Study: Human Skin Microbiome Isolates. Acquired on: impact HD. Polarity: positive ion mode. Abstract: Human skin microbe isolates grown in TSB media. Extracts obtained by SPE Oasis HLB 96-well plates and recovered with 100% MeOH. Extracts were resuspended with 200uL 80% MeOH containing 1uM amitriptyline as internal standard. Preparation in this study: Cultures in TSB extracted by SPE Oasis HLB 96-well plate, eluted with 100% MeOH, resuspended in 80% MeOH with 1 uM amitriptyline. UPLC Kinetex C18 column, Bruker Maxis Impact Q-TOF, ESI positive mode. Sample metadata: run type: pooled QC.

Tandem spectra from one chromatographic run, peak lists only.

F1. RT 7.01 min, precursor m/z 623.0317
[269.921,45]
[287.934,58]
[289.931,75]
[290.913,48]
[311.936,48]
[329.948,47]
[331.943,133]
[351.951,90]
[353.945,50]
[373.955,42]
[393.963,226]
[395.960,43]
[413.970,165]
[415.965,138]
[455.982,187]
[457.979,68]
[475.989,213]
[477.985,364]
[540.004,999]
[541.008,80]
[558.016,311]
[623.032,815]

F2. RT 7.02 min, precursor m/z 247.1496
[83.025,68]
[98.027,30]
[107.028,80]
[120.052,88]
[124.057,999]
[125.058,34]
[148.060,207]
[154.048,47]
[165.090,123]
[172.087,23]
[189.093,24]

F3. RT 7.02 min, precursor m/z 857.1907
[223.044,78]
[224.048,23]
[225.030,26]
[281.037,22]
[284.998,36]
[286.993,17]
[299.050,59]
[300.051,40]
[301.046,26]
[355.060,136]
[356.060,122]
[357.059,120]
[358.062,27]
[359.017,30]
[360.020,27]
[361.016,38]
[371.091,17]
[373.088,21]
[429.080,38]
[430.084,30]
[431.085,54]
[857.190,999]

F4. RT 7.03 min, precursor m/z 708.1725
[224.047,58]
[225.038,70]
[284.996,111]
[285.998,59]
[286.997,144]
[300.051,124]
[301.048,130]
[355.063,95]
[356.060,197]
[357.061,183]
[358.061,122]
[360.022,97]
[362.018,79]
[431.083,66]
[432.077,107]
[495.258,78]
[538.490,62]
[551.324,69]
[593.545,66]
[607.387,158]
[663.456,90]
[708.173,999]

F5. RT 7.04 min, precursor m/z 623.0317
[269.922,39]
[287.934,45]
[289.930,80]
[291.925,49]
[329.947,41]
[331.943,124]
[351.952,88]
[353.945,47]
[373.955,42]
[393.963,219]
[395.960,38]
[413.970,130]
[415.966,127]
[455.982,194]
[457.978,67]
[475.989,212]
[477.985,391]
[478.981,39]
[540.004,999]
[541.004,95]
[558.015,317]
[623.032,896]

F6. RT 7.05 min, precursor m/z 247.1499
[83.025,25]
[98.028,49]
[107.029,71]
[120.049,69]
[124.057,999]
[125.060,42]
[148.060,254]
[154.047,75]
[165.088,139]

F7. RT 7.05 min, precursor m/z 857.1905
[167.031,24]
[223.044,67]
[224.044,33]
[225.042,36]
[284.996,26]
[285.993,23]
[286.992,23]
[299.052,49]
[300.051,47]
[301.047,48]
[355.060,147]
[356.060,81]
[357.056,117]
[358.059,27]
[359.018,54]
[360.017,46]
[373.085,23]
[429.082,37]
[430.081,53]
[431.083,55]
[855.223,41]
[857.191,999]

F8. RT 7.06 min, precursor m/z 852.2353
[149.018,62]
[223.044,395]
[225.025,86]
[281.035,99]
[284.997,128]
[297.072,72]
[299.049,388]
[300.048,62]
[301.047,109]
[339.277,56]
[341.006,82]
[355.059,999]
[356.062,267]
[357.058,209]
[358.058,58]
[359.020,334]
[360.020,79]
[371.093,211]
[372.092,75]
[373.080,138]
[429.081,370]
[430.084,125]

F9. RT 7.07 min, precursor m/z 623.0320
[125.962,43]
[269.922,46]
[287.933,50]
[289.930,62]
[290.914,59]
[291.926,45]
[329.947,47]
[331.945,119]
[351.951,109]
[353.946,59]
[373.956,48]
[393.963,243]
[413.970,146]
[415.965,142]
[455.983,193]
[457.979,70]
[475.990,230]
[477.985,404]
[540.004,999]
[541.006,76]
[558.016,328]
[623.033,864]

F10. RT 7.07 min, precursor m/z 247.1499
[98.028,26]
[107.027,38]
[120.050,102]
[124.057,999]
[125.060,48]
[148.061,201]
[154.047,61]
[165.088,88]

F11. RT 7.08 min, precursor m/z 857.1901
[223.044,68]
[224.051,27]
[225.029,20]
[281.037,27]
[284.995,39]
[299.049,27]
[300.054,25]
[342.012,25]
[355.061,164]
[356.061,110]
[357.057,142]
[358.057,26]
[359.019,67]
[360.019,42]
[361.020,43]
[373.092,42]
[429.077,53]
[430.084,43]
[431.077,44]
[603.534,24]
[855.225,93]
[857.191,999]

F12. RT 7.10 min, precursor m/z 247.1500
[83.024,43]
[98.026,52]
[107.029,112]
[120.050,86]
[124.057,999]
[148.060,239]
[153.043,23]
[154.048,111]
[165.089,90]
[189.092,45]

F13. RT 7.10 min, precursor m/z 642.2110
[223.045,249]
[224.046,67]
[225.024,203]
[237.062,786]
[238.064,201]
[239.063,136]
[266.984,112]
[281.037,145]
[284.995,406]
[285.999,65]
[286.993,76]
[299.048,451]
[300.050,122]
[341.008,73]
[355.061,999]
[356.059,353]
[357.060,194]
[359.019,302]
[360.021,93]
[361.017,86]
[371.093,164]
[429.085,68]

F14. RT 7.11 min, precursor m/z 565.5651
[81.033,22]
[184.865,23]
[281.281,166]
[282.265,999]
[283.269,254]
[284.272,34]
[299.292,224]
[300.296,44]
[309.314,155]
[310.299,873]
[311.302,234]
[312.305,42]
[327.326,247]
[328.326,60]
[565.558,48]

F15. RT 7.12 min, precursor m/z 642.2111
[73.008,86]
[167.031,86]
[223.045,269]
[225.025,171]
[237.062,948]
[238.062,213]
[239.062,72]
[266.984,141]
[281.037,178]
[284.995,404]
[285.995,120]
[299.049,590]
[300.050,152]
[301.047,90]
[355.060,999]
[356.060,393]
[357.060,237]
[359.018,273]
[360.020,112]
[361.017,70]
[371.092,150]
[429.082,105]

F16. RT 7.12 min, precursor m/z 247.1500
[83.024,40]
[98.027,47]
[107.028,91]
[120.051,82]
[124.057,999]
[125.060,25]
[148.060,211]
[154.047,95]
[165.089,102]

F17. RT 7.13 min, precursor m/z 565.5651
[281.281,159]
[282.265,999]
[283.270,165]
[284.275,35]
[299.292,187]
[300.295,36]
[309.314,129]
[310.299,835]
[311.304,253]
[327.325,167]
[328.326,51]
[565.567,40]

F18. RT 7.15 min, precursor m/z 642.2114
[73.009,134]
[149.018,81]
[223.046,262]
[225.024,167]
[237.062,983]
[238.063,195]
[239.061,101]
[266.984,123]
[281.036,144]
[282.036,71]
[284.996,435]
[285.997,93]
[299.049,581]
[300.050,148]
[355.060,999]
[356.061,451]
[357.058,216]
[359.020,276]
[360.017,99]
[361.019,79]
[371.092,114]
[373.076,83]

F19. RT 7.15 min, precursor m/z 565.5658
[281.282,173]
[282.265,906]
[283.269,246]
[284.273,39]
[299.291,141]
[300.296,53]
[309.314,168]
[310.299,999]
[311.302,283]
[312.307,38]
[327.327,225]
[328.329,53]
[565.566,53]

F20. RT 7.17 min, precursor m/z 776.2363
[149.019,83]
[167.031,87]
[223.045,299]
[225.025,127]
[281.037,125]
[284.996,250]
[297.069,89]
[299.049,518]
[300.050,136]
[301.047,83]
[341.008,113]
[355.060,999]
[356.061,369]
[357.059,212]
[359.019,397]
[360.020,136]
[361.017,84]
[371.092,276]
[372.092,101]
[373.083,84]
[429.082,203]
[430.083,101]

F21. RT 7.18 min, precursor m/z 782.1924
[223.045,85]
[224.046,49]
[225.041,58]
[284.998,77]
[285.996,50]
[286.993,54]
[299.049,118]
[300.050,110]
[301.047,103]
[355.060,165]
[356.061,212]
[357.059,281]
[358.059,126]
[359.018,95]
[359.056,48]
[360.020,77]
[361.018,113]
[372.093,52]
[373.089,85]
[374.088,49]
[431.080,70]
[782.192,999]

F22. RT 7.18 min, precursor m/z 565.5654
[281.281,146]
[282.266,939]
[283.267,243]
[284.276,23]
[299.294,208]
[300.295,56]
[309.314,158]
[310.298,999]
[311.302,248]
[312.308,37]
[327.326,198]
[328.329,66]
[565.564,80]

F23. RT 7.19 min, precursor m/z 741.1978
[73.008,62]
[147.039,106]
[149.018,306]
[167.031,264]
[221.066,104]
[225.024,200]
[239.077,289]
[281.037,277]
[282.038,71]
[284.995,105]
[299.049,999]
[300.049,256]
[301.046,142]
[341.007,143]
[344.966,167]
[355.060,201]
[359.019,499]
[360.020,157]
[361.018,114]
[415.029,217]
[416.029,90]
[429.083,92]

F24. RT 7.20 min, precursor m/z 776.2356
[149.019,83]
[167.031,95]
[223.045,306]
[225.025,140]
[266.984,87]
[281.037,150]
[284.996,280]
[297.069,88]
[299.049,501]
[300.049,132]
[301.047,80]
[341.008,122]
[355.060,999]
[356.061,356]
[357.058,211]
[359.019,393]
[360.019,132]
[361.017,85]
[371.092,260]
[372.093,106]
[429.082,209]
[430.083,97]

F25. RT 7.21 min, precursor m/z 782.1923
[223.045,92]
[224.046,52]
[225.028,58]
[284.996,81]
[285.996,47]
[286.994,62]
[299.050,125]
[300.050,93]
[301.047,112]
[355.060,183]
[356.062,188]
[357.058,272]
[358.059,123]
[359.020,78]
[359.055,56]
[360.019,83]
[361.017,105]
[362.017,50]
[372.092,52]
[373.090,70]
[431.081,58]
[782.191,999]

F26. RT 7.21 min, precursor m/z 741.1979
[73.009,74]
[147.039,109]
[149.019,269]
[167.031,288]
[221.065,108]
[225.024,205]
[239.077,273]
[281.037,307]
[282.037,76]
[284.996,98]
[299.048,999]
[300.049,261]
[301.046,154]
[341.008,153]
[344.966,170]
[355.060,171]
[359.019,491]
[360.019,180]
[361.017,111]
[415.030,250]
[416.031,96]
[429.080,86]

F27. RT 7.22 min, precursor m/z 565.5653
[281.281,173]
[282.265,922]
[283.268,194]
[284.273,21]
[299.292,173]
[300.295,62]
[309.314,161]
[310.298,999]
[311.302,235]
[312.308,24]
[327.326,192]
[328.326,42]
[565.564,41]

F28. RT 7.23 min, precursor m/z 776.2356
[167.031,88]
[223.045,314]
[225.025,140]
[266.984,82]
[281.037,155]
[284.996,268]
[297.069,84]
[299.049,491]
[300.049,141]
[301.047,80]
[341.007,140]
[355.060,999]
[356.061,388]
[357.058,221]
[359.019,398]
[360.019,125]
[361.017,79]
[371.092,280]
[372.093,114]
[429.082,207]
[430.083,97]
[445.114,78]

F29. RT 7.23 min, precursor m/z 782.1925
[223.045,89]
[224.046,45]
[225.038,47]
[284.996,74]
[285.996,44]
[286.994,63]
[299.049,117]
[300.050,97]
[301.047,107]
[355.060,196]
[356.061,183]
[357.059,261]
[358.059,131]
[359.019,76]
[359.055,50]
[360.020,75]
[361.017,108]
[362.017,53]
[372.093,42]
[373.090,73]
[431.080,61]
[782.192,999]

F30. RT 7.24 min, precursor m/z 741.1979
[147.039,106]
[149.018,302]
[167.031,323]
[221.065,138]
[225.024,224]
[239.077,295]
[281.037,306]
[282.038,73]
[284.995,107]
[299.049,999]
[300.049,302]
[301.047,159]
[341.008,162]
[344.966,155]
[355.060,195]
[359.019,544]
[360.019,164]
[361.018,107]
[415.029,242]
[416.030,106]
[417.028,72]
[429.082,96]

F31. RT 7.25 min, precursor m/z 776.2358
[149.019,89]
[167.031,85]
[223.045,311]
[225.025,134]
[266.984,86]
[281.037,161]
[284.996,276]
[297.069,81]
[299.049,494]
[300.050,140]
[301.047,75]
[341.007,139]
[355.060,999]
[356.061,379]
[357.058,219]
[359.019,413]
[360.020,130]
[361.017,86]
[371.092,272]
[372.093,107]
[429.083,201]
[430.083,92]

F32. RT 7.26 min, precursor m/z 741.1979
[73.009,76]
[147.039,122]
[149.018,308]
[167.031,311]
[221.065,123]
[225.024,216]
[239.078,281]
[281.037,322]
[282.037,88]
[284.996,112]
[299.049,999]
[300.049,288]
[301.047,160]
[341.007,151]
[344.966,172]
[355.060,180]
[359.019,526]
[360.019,182]
[361.017,115]
[415.029,241]
[416.030,99]
[429.082,93]

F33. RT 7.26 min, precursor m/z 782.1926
[223.045,84]
[224.046,45]
[225.031,43]
[284.996,70]
[285.997,44]
[286.993,53]
[299.049,120]
[300.050,78]
[301.047,98]
[355.060,179]
[356.061,175]
[357.059,237]
[358.059,116]
[359.019,73]
[359.055,43]
[360.020,71]
[361.017,102]
[362.017,46]
[372.092,42]
[373.090,62]
[431.080,53]
[782.192,999]

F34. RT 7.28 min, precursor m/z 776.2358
[149.018,81]
[167.031,88]
[223.045,311]
[225.025,139]
[266.984,87]
[281.037,157]
[284.996,268]
[297.069,85]
[299.049,500]
[300.049,142]
[301.047,77]
[341.008,130]
[355.060,999]
[356.061,374]
[357.058,222]
[359.019,387]
[360.020,135]
[361.017,82]
[371.092,277]
[372.093,110]
[429.082,212]
[430.083,91]

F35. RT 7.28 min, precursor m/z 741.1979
[147.039,110]
[149.018,311]
[167.031,311]
[221.065,103]
[225.024,217]
[239.077,288]
[281.037,295]
[282.038,81]
[284.995,105]
[299.049,999]
[300.049,289]
[301.047,148]
[341.007,148]
[344.967,163]
[355.060,189]
[356.061,71]
[359.019,526]
[360.020,173]
[361.017,102]
[415.030,234]
[416.030,96]
[429.082,87]

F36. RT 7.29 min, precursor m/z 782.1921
[223.045,87]
[224.046,44]
[225.038,52]
[284.996,74]
[285.997,44]
[286.994,67]
[299.049,117]
[300.050,86]
[301.047,109]
[355.061,193]
[356.061,173]
[357.058,274]
[358.059,139]
[359.020,73]
[359.056,46]
[360.019,68]
[361.017,114]
[362.017,54]
[372.093,47]
[373.090,73]
[431.081,59]
[782.192,999]

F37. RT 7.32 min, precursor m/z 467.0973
[184.868,23]
[225.026,48]
[299.054,24]
[301.045,25]
[343.009,19]
[465.226,34]
[467.096,999]

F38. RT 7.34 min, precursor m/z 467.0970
[225.024,61]
[227.027,40]
[299.049,65]
[300.044,41]
[301.045,37]
[361.014,40]
[467.096,999]

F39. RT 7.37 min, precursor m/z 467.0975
[225.023,64]
[299.053,61]
[300.048,43]
[467.098,999]

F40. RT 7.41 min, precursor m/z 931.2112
[223.044,76]
[224.051,38]
[225.045,47]
[281.035,29]
[297.069,27]
[299.050,123]
[300.049,52]
[355.060,266]
[356.061,172]
[357.059,159]
[358.059,38]
[359.016,81]
[360.019,49]
[361.016,59]
[371.092,43]
[372.098,36]
[373.087,24]
[429.078,60]
[430.084,76]
[431.080,94]
[929.247,58]
[931.210,999]

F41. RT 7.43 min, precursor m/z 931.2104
[223.043,73]
[224.046,55]
[281.036,57]
[284.994,72]
[299.050,75]
[300.050,52]
[355.056,168]
[356.060,67]
[357.055,121]
[359.014,75]
[360.022,51]
[373.080,65]
[429.083,102]
[564.964,51]
[765.460,52]
[929.239,220]
[931.210,999]

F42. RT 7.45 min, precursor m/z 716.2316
[167.032,82]
[194.982,225]
[223.045,211]
[225.024,147]
[237.062,836]
[238.063,180]
[239.063,87]
[281.038,131]
[284.996,304]
[299.049,417]
[300.049,97]
[341.008,111]
[355.060,999]
[356.061,351]
[357.060,231]
[359.019,557]
[360.019,196]
[361.017,150]
[371.093,193]
[429.083,276]
[430.083,137]
[431.078,113]

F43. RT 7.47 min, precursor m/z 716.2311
[73.009,92]
[167.031,121]
[194.981,148]
[223.045,214]
[225.026,139]
[237.062,999]
[238.062,219]
[239.074,101]
[284.996,365]
[285.996,95]
[299.050,455]
[300.050,157]
[341.006,144]
[355.061,993]
[356.060,388]
[357.058,206]
[359.019,613]
[360.018,209]
[361.016,114]
[371.092,255]
[429.082,236]
[430.083,140]

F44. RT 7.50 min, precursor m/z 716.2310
[73.008,89]
[167.031,108]
[223.045,181]
[225.025,153]
[237.061,823]
[238.063,210]
[239.060,90]
[281.037,103]
[284.996,354]
[285.996,89]
[299.049,474]
[300.048,128]
[341.006,137]
[355.060,999]
[356.060,368]
[357.058,186]
[359.019,558]
[360.020,194]
[361.016,94]
[371.093,199]
[429.083,271]
[430.083,147]

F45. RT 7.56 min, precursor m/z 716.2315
[167.032,103]
[194.981,141]
[223.045,213]
[225.025,157]
[237.062,878]
[238.063,215]
[239.071,99]
[284.995,338]
[285.997,86]
[299.048,409]
[300.052,99]
[341.007,152]
[355.061,999]
[356.061,318]
[357.058,220]
[359.019,557]
[360.020,212]
[361.016,105]
[371.093,189]
[372.094,98]
[429.083,300]
[430.082,128]

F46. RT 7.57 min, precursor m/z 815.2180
[73.009,96]
[147.040,72]
[149.018,231]
[167.031,241]
[221.066,176]
[225.024,213]
[239.077,454]
[240.079,112]
[281.037,152]
[284.996,257]
[299.049,682]
[300.049,187]
[301.047,87]
[341.007,78]
[344.966,117]
[355.060,999]
[356.060,349]
[357.059,228]
[359.018,303]
[360.020,119]
[415.030,193]
[418.989,77]

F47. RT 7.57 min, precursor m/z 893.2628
[149.018,95]
[167.031,125]
[223.044,154]
[225.025,72]
[239.077,143]
[281.037,78]
[284.997,137]
[299.049,326]
[300.052,105]
[355.060,999]
[356.061,347]
[357.058,216]
[358.059,72]
[359.019,317]
[360.019,104]
[371.092,187]
[372.094,84]
[373.083,65]
[415.031,93]
[429.082,194]
[430.085,91]
[431.083,71]

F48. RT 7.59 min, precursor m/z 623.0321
[125.963,41]
[269.922,42]
[289.929,68]
[329.947,49]
[331.943,119]
[333.938,42]
[351.951,101]
[353.945,54]
[373.955,43]
[393.963,245]
[395.958,51]
[413.970,142]
[415.967,120]
[455.982,210]
[457.979,54]
[475.989,238]
[477.985,391]
[478.983,49]
[540.003,999]
[541.007,108]
[558.015,327]
[623.030,934]

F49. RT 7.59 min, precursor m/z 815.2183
[147.038,76]
[149.018,221]
[167.031,254]
[221.065,169]
[225.024,198]
[239.077,458]
[240.079,136]
[266.984,106]
[281.037,168]
[284.996,259]
[285.995,74]
[299.048,695]
[300.050,195]
[301.046,98]
[344.966,92]
[355.060,999]
[356.060,404]
[357.058,197]
[359.018,340]
[360.021,109]
[415.030,185]
[418.987,74]

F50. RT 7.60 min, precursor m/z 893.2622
[149.018,98]
[167.031,102]
[223.045,168]
[225.024,81]
[239.078,170]
[281.036,85]
[284.996,129]
[299.049,392]
[300.050,97]
[341.007,90]
[355.060,999]
[356.061,321]
[357.058,210]
[359.019,350]
[360.019,120]
[371.092,226]
[372.091,90]
[373.080,71]
[415.029,90]
[429.082,232]
[430.083,94]
[445.113,103]

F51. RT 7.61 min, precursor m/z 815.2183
[73.008,73]
[149.019,181]
[167.032,184]
[221.065,166]
[225.024,167]
[239.078,388]
[240.078,97]
[266.984,74]
[281.037,156]
[284.996,254]
[299.048,573]
[300.049,181]
[301.046,81]
[344.965,78]
[355.060,999]
[356.061,363]
[357.058,179]
[359.019,253]
[360.019,80]
[415.028,153]
[416.032,73]
[418.989,70]

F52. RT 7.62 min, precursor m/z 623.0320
[269.922,51]
[274.919,39]
[287.935,51]
[289.929,72]
[290.915,44]
[331.943,110]
[351.948,74]
[352.936,39]
[393.964,232]
[395.959,40]
[413.971,132]
[415.965,124]
[455.982,182]
[457.981,55]
[475.990,194]
[477.984,380]
[540.003,999]
[541.004,130]
[558.014,303]
[623.031,901]

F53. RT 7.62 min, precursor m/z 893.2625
[149.018,66]
[167.031,111]
[223.045,143]
[225.025,66]
[239.077,137]
[281.036,88]
[284.996,158]
[299.049,345]
[300.049,90]
[341.008,80]
[355.060,999]
[356.061,327]
[357.059,216]
[359.019,352]
[360.018,98]
[371.093,209]
[372.092,83]
[373.084,71]
[415.029,89]
[429.081,243]
[430.083,97]
[445.114,84]

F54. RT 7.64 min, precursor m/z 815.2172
[73.009,79]
[149.018,200]
[167.031,191]
[221.066,166]
[225.024,197]
[239.077,490]
[240.078,90]
[266.983,67]
[281.036,162]
[284.996,290]
[299.048,611]
[300.050,161]
[301.046,104]
[341.005,76]
[344.967,95]
[355.060,999]
[356.061,332]
[357.058,208]
[359.019,295]
[360.019,85]
[415.030,165]
[418.987,72]

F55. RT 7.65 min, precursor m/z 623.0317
[125.962,46]
[269.922,42]
[289.930,79]
[290.913,57]
[291.924,46]
[329.948,41]
[331.943,121]
[351.952,94]
[353.947,50]
[393.962,206]
[413.971,162]
[415.967,149]
[455.983,197]
[457.979,63]
[475.990,203]
[477.985,406]
[540.003,999]
[541.005,98]
[558.015,332]
[623.032,910]

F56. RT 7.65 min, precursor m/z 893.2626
[149.019,86]
[167.031,87]
[223.045,142]
[225.024,77]
[239.078,131]
[281.037,77]
[284.996,154]
[299.049,339]
[300.051,90]
[301.045,79]
[355.060,999]
[356.061,365]
[357.059,204]
[359.019,345]
[360.021,110]
[361.018,70]
[371.093,242]
[372.092,77]
[373.077,67]
[429.082,201]
[430.084,87]
[445.113,72]

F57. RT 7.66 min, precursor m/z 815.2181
[73.009,110]
[147.039,73]
[149.019,196]
[167.031,246]
[221.065,176]
[225.024,184]
[239.077,451]
[240.078,129]
[266.984,81]
[281.037,185]
[284.995,294]
[299.048,699]
[300.049,187]
[301.047,102]
[344.968,89]
[355.060,999]
[356.061,352]
[357.058,207]
[359.019,330]
[360.020,94]
[415.030,164]
[418.988,89]

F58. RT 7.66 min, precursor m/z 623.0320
[269.922,38]
[289.930,82]
[290.915,37]
[291.925,43]
[311.936,44]
[329.946,37]
[331.942,122]
[333.940,49]
[351.950,116]
[393.963,214]
[395.958,49]
[413.970,138]
[415.966,129]
[455.983,189]
[457.976,53]
[475.990,213]
[477.986,319]
[478.983,43]
[540.004,999]
[541.006,98]
[558.014,304]
[623.032,832]

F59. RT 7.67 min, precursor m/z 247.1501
[83.024,30]
[98.028,26]
[107.028,84]
[120.051,130]
[124.057,999]
[125.059,31]
[148.061,337]
[154.049,45]
[165.088,93]

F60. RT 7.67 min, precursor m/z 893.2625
[149.019,83]
[167.031,103]
[221.065,74]
[223.044,166]
[225.025,81]
[239.078,148]
[281.036,75]
[284.996,161]
[297.068,63]
[299.049,320]
[300.050,91]
[355.060,999]
[356.061,351]
[357.059,196]
[359.019,341]
[360.019,86]
[361.016,63]
[371.093,200]
[372.092,78]
[415.031,68]
[429.083,215]
[430.082,86]

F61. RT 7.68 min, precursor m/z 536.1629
[147.039,124]
[149.019,254]
[150.020,44]
[167.031,286]
[168.032,54]
[223.044,70]
[225.025,73]
[239.078,113]
[281.038,295]
[282.039,77]
[283.028,62]
[299.049,999]
[300.049,336]
[301.048,147]
[326.957,51]
[344.967,205]
[345.968,53]
[359.019,123]
[360.020,45]
[415.030,160]
[416.031,81]
[417.028,71]

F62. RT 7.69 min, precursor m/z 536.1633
[73.008,59]
[147.039,107]
[149.018,254]
[150.020,52]
[167.031,297]
[168.032,51]
[223.044,76]
[225.024,92]
[239.078,115]
[281.037,257]
[282.037,99]
[283.020,47]
[299.049,999]
[300.049,305]
[301.047,154]
[326.956,51]
[344.966,187]
[345.965,65]
[359.019,106]
[415.029,181]
[416.029,82]
[417.028,51]

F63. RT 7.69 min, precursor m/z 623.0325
[269.922,44]
[289.930,76]
[290.915,46]
[329.948,49]
[331.943,112]
[351.950,87]
[353.944,42]
[393.962,242]
[395.959,44]
[413.970,132]
[415.965,122]
[455.982,174]
[457.976,50]
[475.989,204]
[477.984,346]
[540.004,999]
[541.004,105]
[558.016,326]
[559.016,40]
[623.031,949]
